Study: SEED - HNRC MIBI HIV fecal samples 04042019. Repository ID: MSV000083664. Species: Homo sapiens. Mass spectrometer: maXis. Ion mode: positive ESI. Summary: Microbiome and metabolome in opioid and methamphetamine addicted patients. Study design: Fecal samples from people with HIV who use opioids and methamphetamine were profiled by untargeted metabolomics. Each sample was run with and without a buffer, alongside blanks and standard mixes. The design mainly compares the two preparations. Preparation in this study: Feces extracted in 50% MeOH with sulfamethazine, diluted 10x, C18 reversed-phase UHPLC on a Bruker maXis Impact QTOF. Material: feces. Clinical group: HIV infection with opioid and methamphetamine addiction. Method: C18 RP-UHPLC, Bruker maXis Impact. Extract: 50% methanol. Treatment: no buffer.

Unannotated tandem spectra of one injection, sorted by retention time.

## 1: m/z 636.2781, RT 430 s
98.0081 (53), 140.0529 (79), 197.0762 (51), 268.1490 (52), 337.2069 (682), 338.2103 (216), 343.2228 (679), 344.2241 (39), 355.2171 (999), 356.2244 (291), 357.2238 (44), 373.2292 (158), 374.2311 (55), 633.3225 (71)

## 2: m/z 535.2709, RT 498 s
128.9529 (19), 281.0536 (18), 355.0703 (30), 356.0750 (23), 434.2490 (22), 435.2553 (66), 447.2207 (61), 448.2194 (30), 462.2490 (18), 506.2328 (22), 507.2785 (67), 508.2797 (49), 509.2864 (26), 535.2712 (999)

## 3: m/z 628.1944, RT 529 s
223.0659 (540), 224.0673 (164), 267.0000 (315), 268.0042 (151), 281.0527 (254), 285.0117 (252), 299.0649 (190), 300.0626 (143), 341.0205 (129), 355.0703 (999), 356.0717 (350), 357.0714 (237), 359.0318 (141), 371.0990 (199)

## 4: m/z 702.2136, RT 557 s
184.8913 (198), 223.0655 (473), 225.0493 (244), 267.0005 (258), 281.0522 (416), 285.0105 (201), 299.0576 (200), 341.0208 (420), 355.0735 (999), 356.0708 (439), 357.0748 (319), 359.0318 (394), 371.1030 (402), 372.1041 (221)

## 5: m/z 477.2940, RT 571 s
80.9489 (52), 147.1183 (127), 148.1202 (46), 184.8905 (115), 251.0455 (57), 253.0438 (999), 254.0467 (105), 309.1074 (652), 310.1086 (103), 311.1169 (58), 363.1754 (85), 365.1657 (291), 366.1728 (69), 461.2563 (46)

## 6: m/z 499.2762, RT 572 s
90.9770 (69), 184.8920 (140), 284.8182 (104), 499.2743 (999)

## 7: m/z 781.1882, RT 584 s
216.9248 (14), 223.0650 (19), 226.0446 (16), 282.0509 (14), 283.0499 (18), 285.0151 (13), 355.0702 (37), 356.0706 (41), 357.0684 (52), 360.0306 (17), 361.0275 (20), 371.1039 (15), 431.0840 (18), 781.1876 (999)

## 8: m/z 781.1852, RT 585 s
200.9580 (35), 223.0637 (35), 281.0529 (60), 342.7828 (40), 355.0762 (73), 356.0766 (62), 357.0707 (71), 373.0934 (52), 431.0815 (43), 447.1154 (31), 781.1854 (999)

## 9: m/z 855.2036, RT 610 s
223.0637 (53), 224.0627 (35), 285.0148 (37), 299.0676 (48), 341.0175 (48), 355.0702 (186), 356.0691 (116), 357.0680 (131), 358.0711 (58), 359.0321 (40), 371.1022 (37), 372.1063 (59), 373.1026 (37), 855.2059 (999)

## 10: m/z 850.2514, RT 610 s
223.0656 (274), 267.0004 (117), 281.0512 (148), 299.0650 (175), 341.0237 (164), 342.0250 (93), 355.0730 (999), 356.0730 (244), 357.0673 (163), 359.0280 (143), 360.0268 (94), 371.1025 (248), 372.1074 (135), 429.0915 (237)

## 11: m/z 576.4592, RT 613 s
226.9545 (60), 334.2419 (89), 573.4907 (100), 576.4603 (999)

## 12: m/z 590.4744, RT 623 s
226.9499 (58), 587.5495 (999), 588.5536 (394), 590.4734 (973)

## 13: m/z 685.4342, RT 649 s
685.2859 (55), 685.4341 (999)

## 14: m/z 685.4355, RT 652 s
685.4350 (999)

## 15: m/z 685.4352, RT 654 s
685.4353 (999)

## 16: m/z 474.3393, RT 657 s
208.0431 (216), 209.0511 (87), 210.0423 (31), 471.3308 (81), 472.3352 (68), 474.3390 (999)

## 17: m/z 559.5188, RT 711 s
158.9659 (72), 559.5190 (999)
